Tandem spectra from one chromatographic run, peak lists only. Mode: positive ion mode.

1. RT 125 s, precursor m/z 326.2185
69.942 10
70.064 32
72.080 8
84.078 9
86.096 43
116.071 52
120.047 10
146.036 9
157.016 10
157.095 10
175.120 8
183.149 50
185.169 57
189.016 9
190.038 9
195.066 8
199.101 9
209.102 8
211.140 24
213.124 100
214.130 24
215.144 17
229.155 24
230.161 10
240.096 8
247.721 11
276.192 8
301.148 9

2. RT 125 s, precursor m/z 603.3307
74.057 2
130.052 2
136.078 3
147.074 12
148.078 2
169.137 12
197.131 18
227.105 5
228.103 2
233.130 7
236.142 2
243.129 3
244.130 100
245.131 17
246.128 2
247.139 2
261.130 11
287.152 2
315.198 2
346.129 2
354.945 2
358.182 2
360.195 2
407.195 5
408.204 2
457.245 3
489.232 2
504.233 3

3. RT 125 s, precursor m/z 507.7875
70.065 16
110.071 17
155.095 12
181.100 11
191.088 12
209.091 10
213.120 20
217.119 100
226.109 13
234.138 10
235.122 12
239.129 15
266.133 11
279.141 11
286.153 13
296.157 21
314.177 41
322.107 11
328.693 19
345.162 19
346.147 18
348.121 10
363.179 50
366.713 14
474.205 33
475.219 10
491.236 12
492.242 10

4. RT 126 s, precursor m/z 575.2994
70.065 29
84.084 17
115.076 12
120.083 49
140.080 13
158.080 14
167.115 12
173.135 12
201.148 14
215.137 19
216.111 17
217.132 84
221.134 16
226.121 27
229.154 22
234.117 15
242.105 13
244.129 16
245.131 62
266.128 16
323.176 12
331.161 82
428.217 100
429.214 20
454.250 12
469.186 16
479.276 13
514.283 26

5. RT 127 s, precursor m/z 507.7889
70.065 10
110.073 21
155.092 14
180.111 8
181.098 10
191.085 11
208.114 17
217.120 100
218.124 14
223.125 11
235.123 12
237.122 13
238.134 9
249.096 9
266.131 23
314.174 33
315.181 15
328.179 15
328.681 7
345.166 16
346.151 10
363.180 30
364.185 15
473.227 11
474.214 31
475.220 8
476.256 7
491.229 10

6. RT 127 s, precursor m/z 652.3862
70.065 6
86.093 3
101.072 3
180.117 6
181.101 3
183.148 5
198.130 5
208.111 13
209.095 10
211.145 4
213.125 5
217.120 35
218.119 6
226.121 4
276.172 8
296.164 7
314.173 100
315.176 20
321.198 7
322.179 15
339.207 18
340.202 3
419.221 7
427.253 3
428.267 4
436.256 5
634.359 11
635.365 4

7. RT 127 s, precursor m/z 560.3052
70.068 2
102.054 4
129.101 3
140.081 3
158.080 5
168.067 4
169.097 5
185.093 4
199.106 2
203.104 28
204.109 6
217.120 100
218.123 8
227.079 3
229.162 4
231.100 38
232.099 3
244.141 3
245.117 11
275.124 3
325.180 3
334.137 2
371.869 2
392.186 2
411.116 3
414.742 2
441.234 4
452.900 3

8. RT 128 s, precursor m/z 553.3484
147.077 23
177.091 3
181.114 3
183.151 15
184.157 3
197.133 5
201.123 6
211.144 33
212.110 17
214.124 3
226.119 3
227.105 12
229.166 4
230.117 4
239.099 3
244.132 100
245.131 15
310.224 5
321.147 4
327.167 6
343.206 4
352.140 4
407.265 5
441.256 3
446.722 3
477.241 3
519.244 5
551.209 3

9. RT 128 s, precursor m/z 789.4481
110.074 11
155.093 26
156.103 9
211.143 9
212.098 14
217.115 33
218.124 7
244.122 8
249.093 22
250.094 8
264.093 7
266.127 38
267.129 18
300.142 8
308.196 15
314.170 100
315.174 11
322.793 7
339.205 10
345.152 12
363.182 14
448.281 10
476.259 61
477.271 28
478.292 12
524.306 37
525.307 11
668.725 7

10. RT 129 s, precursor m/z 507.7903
70.065 10
110.072 22
155.097 14
191.083 15
195.113 11
207.119 7
208.112 9
209.096 8
213.125 12
217.120 100
235.123 16
237.122 23
246.126 13
266.126 32
267.128 7
300.151 7
314.175 56
328.185 16
345.172 27
346.156 19
363.181 34
364.175 11
446.216 7
473.227 22
474.215 30
476.259 9
491.229 9
492.237 7

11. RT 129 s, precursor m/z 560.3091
70.066 4
86.095 4
87.103 1
102.054 3
140.069 4
141.102 2
158.085 2
159.083 2
168.069 3
181.100 2
183.148 1
184.152 1
199.111 1
203.104 35
211.148 1
212.110 1
213.084 2
217.120 100
218.124 8
219.126 2
227.108 1
231.100 58
232.102 6
243.141 1
245.117 3
330.203 5
344.180 1
368.179 2

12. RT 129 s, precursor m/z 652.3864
181.099 6
195.113 4
198.129 5
207.108 4
208.110 14
211.143 5
213.130 11
217.122 35
218.120 10
226.117 4
227.131 4
229.154 5
276.170 10
296.164 5
303.187 5
314.172 100
315.175 20
321.196 10
322.179 22
323.196 8
326.218 6
339.204 20
340.200 5
405.706 5
419.238 7
436.267 6
634.356 24
636.361 4

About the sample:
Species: Pseudomonas aeruginosa
Acquired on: microTOF LC
Extract: ethyl acetate/methanol
Strain: PA14
Genotype: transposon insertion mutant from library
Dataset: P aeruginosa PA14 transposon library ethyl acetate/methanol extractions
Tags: proteomics
MassIVE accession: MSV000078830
